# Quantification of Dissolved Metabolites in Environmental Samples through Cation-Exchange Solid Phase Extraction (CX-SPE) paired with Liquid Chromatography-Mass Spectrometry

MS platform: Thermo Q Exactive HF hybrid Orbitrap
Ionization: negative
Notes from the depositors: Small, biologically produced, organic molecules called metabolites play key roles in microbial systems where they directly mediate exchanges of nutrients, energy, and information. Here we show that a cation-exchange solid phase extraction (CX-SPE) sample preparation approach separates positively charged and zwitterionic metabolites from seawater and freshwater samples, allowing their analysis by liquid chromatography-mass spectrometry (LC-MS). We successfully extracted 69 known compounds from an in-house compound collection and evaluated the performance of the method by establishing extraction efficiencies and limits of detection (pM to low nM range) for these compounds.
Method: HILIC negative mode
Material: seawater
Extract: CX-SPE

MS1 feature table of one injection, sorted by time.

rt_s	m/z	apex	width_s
13	197.058	4.3e4	15
13	154.062	4.1e4	21
13	203.057	4.0e4	11
13	175.098	3.8e4	9
14	188.939	8.6e4	60
14	131.061	5.3e4	17
15	113.035	1.4e5	20
15	152.071	6.1e4	14
15	192.089	5.3e4	7
15	419.187	4.1e4	6
15	166.014	3.8e4	14
15	227.058	3.8e4	6
16	146.072	3.3e5	15
16	173.083	3.1e5	15
16	189.078	3.0e5	15
16	162.078	2.9e5	14
16	161.083	2.8e5	14
16	116.025	2.7e5	14
16	200.094	2.6e5	6
16	89.014	2.3e5	14
16	160.051	2.2e5	14
16	184.063	2.1e5	15
16	185.083	2.0e5	15
16	174.078	2.0e5	15
16	216.089	2.0e5	15
16	183.067	2.0e5	17
16	119.061	1.9e5	15
16	210.079	1.9e5	10
16	156.056	1.8e5	15
16	158.047	1.6e5	15
16	196.063	1.6e5	9
16	188.094	1.6e5	6
16	107.037	1.5e5	14
16	158.072	1.5e5	10
16	191.094	1.4e5	17
16	203.094	1.3e5	17
16	109.051	1.2e5	17
16	230.105	1.2e5	10
16	201.089	1.1e5	20
16	204.089	1.1e5	14
16	169.052	1.1e5	14
16	155.036	1.0e5	9
16	197.083	1.0e5	15
16	115.039	1.0e5	31
16	146.047	1.0e5	9
16	139.051	9.6e4	10
16	266.117	9.5e4	10
16	191.057	9.5e4	10
16	211.074	9.3e4	20
16	129.045	8.3e4	7
16	255.101	7.9e4	19
16	189.089	7.8e4	14
16	172.051	7.5e4	8
16	199.062	7.4e4	18
16	252.101	6.7e4	16
16	240.101	6.5e4	15
16	226.085	6.3e4	10
16	264.101	6.1e4	11
16	207.089	5.6e4	16
16	195.067	5.5e4	8
16	170.072	5.4e4	12
16	227.425	5.3e4	6
16	164.035	5.2e4	79
16	152.082	5.0e4	27
16	124.059	4.6e4	19
16	158.016	4.3e4	16
16	269.250	4.2e4	8
16	139.975	4.1e4	6
16	135.039	4.0e4	20
17	174.067	1.2e5	18
17	137.071	6.2e4	8
17	231.100	4.9e4	10
17	122.054	4.9e4	16
17	282.112	4.2e4	17
17	164.066	3.9e4	14
17	160.088	3.8e4	12
18	152.035	5.1e4	82
18	183.004	4.7e4	31
19	145.983	4.7e4	16
20	116.934	2.0e5	78
20	225.090	1.9e5	14
20	228.089	1.3e5	18
20	115.029	1.2e5	18
20	199.074	1.2e5	17
20	224.094	1.0e5	17
20	176.083	9.2e4	17
20	312.012	8.6e4	79
20	237.090	8.4e4	10
20	159.031	7.1e4	19
20	251.106	6.5e4	16
20	253.085	5.1e4	15
20	254.105	4.8e4	27
20	119.048	4.7e4	20
20	228.932	4.7e4	35
20	103.029	4.6e4	17
21	61.001	2.9e5	11
21	214.082	2.2e5	13
21	72.008	1.9e5	77
21	91.021	1.2e5	26
21	241.085	7.5e4	19
21	215.094	6.4e4	17
21	226.074	6.3e4	18
21	178.054	6.0e4	19
21	260.130	6.0e4	18
21	181.052	5.7e4	16
21	61.010	4.9e4	8
21	100.960	4.9e4	80
21	285.272	4.2e4	12
21	254.117	4.1e4	7
22	76.987	1.1e5	14
22	76.003	8.2e4	17
23	138.067	3.1e5	15
23	108.019	2.2e5	6
23	98.035	9.9e4	5
23	94.004	6.1e4	15
23	119.036	5.4e4	7
23	180.078	4.4e4	7
23	139.062	4.4e4	19
24	100.039	2.0e5	87
24	93.045	8.1e4	21
24	108.045	5.8e4	18
24	240.089	5.3e4	28
24	83.043	4.9e4	19
24	137.054	4.7e4	19
24	126.030	4.6e4	27
24	97.051	4.3e4	11
24	176.046	3.7e4	17
25	272.019	1.7e5	81
25	212.132	7.1e4	21
25	162.960	6.8e4	80
25	227.058	5.3e4	24
25	125.899	4.7e4	16
25	265.158	4.2e4	29
26	96.976	3.2e5	19
26	170.082	3.9e4	34
29	124.001	4.0e4	42
30	95.975	1.2e5	33
30	61.027	5.9e4	26
30	227.409	5.0e4	7
30	132.039	4.8e4	13
30	217.084	4.7e4	7
31	167.053	1.1e5	27
31	129.055	7.0e4	38
32	113.060	5.4e4	42
33	104.024	1.4e5	7
33	148.062	1.2e5	8
33	133.059	1.1e5	8
33	98.035	1.1e5	9
33	140.046	7.4e4	7
33	192.089	4.0e4	17
33	96.019	4.0e4	12
34	173.083	3.0e5	8
34	189.078	2.7e5	9
34	116.025	2.5e5	9
34	162.078	2.5e5	10
34	134.072	2.2e5	9
34	123.067	2.2e5	10
34	174.078	2.2e5	4
34	225.090	2.1e5	6
34	160.051	1.7e5	9
34	200.094	1.6e5	10
34	243.100	1.3e5	7
34	158.072	1.3e5	8
34	204.089	1.3e5	9
34	149.083	1.1e5	6
34	230.105	1.1e5	6
34	115.029	9.9e4	11
34	84.019	9.9e4	10
34	155.036	9.6e4	8
34	218.105	7.4e4	7
34	170.047	6.6e4	7
34	251.106	6.2e4	8
34	215.105	5.9e4	8
34	252.101	5.6e4	7
34	181.052	4.9e4	8
34	172.051	4.8e4	7
34	129.045	4.8e4	8
34	122.054	4.7e4	8
34	214.110	4.6e4	8
34	189.089	4.5e4	8
34	269.117	4.5e4	10
34	240.101	4.3e4	7
34	119.044	4.2e4	13
34	228.205	4.1e4	25
36	226.181	3.8e4	22
38	227.401	5.3e4	8
38	208.043	4.2e4	59
39	157.086	4.7e4	53
40	61.027	5.6e4	12
40	127.039	4.2e4	9
42	156.066	6.0e4	81
42	115.014	4.0e4	9
44	168.030	3.9e4	26
44	226.074	4.1e4	7
45	281.249	5.5e4	79
45	227.392	4.5e4	6
46	96.976	3.2e5	7
47	61.003	6.7e4	15
48	170.072	3.9e4	7
49	95.975	9.0e4	50
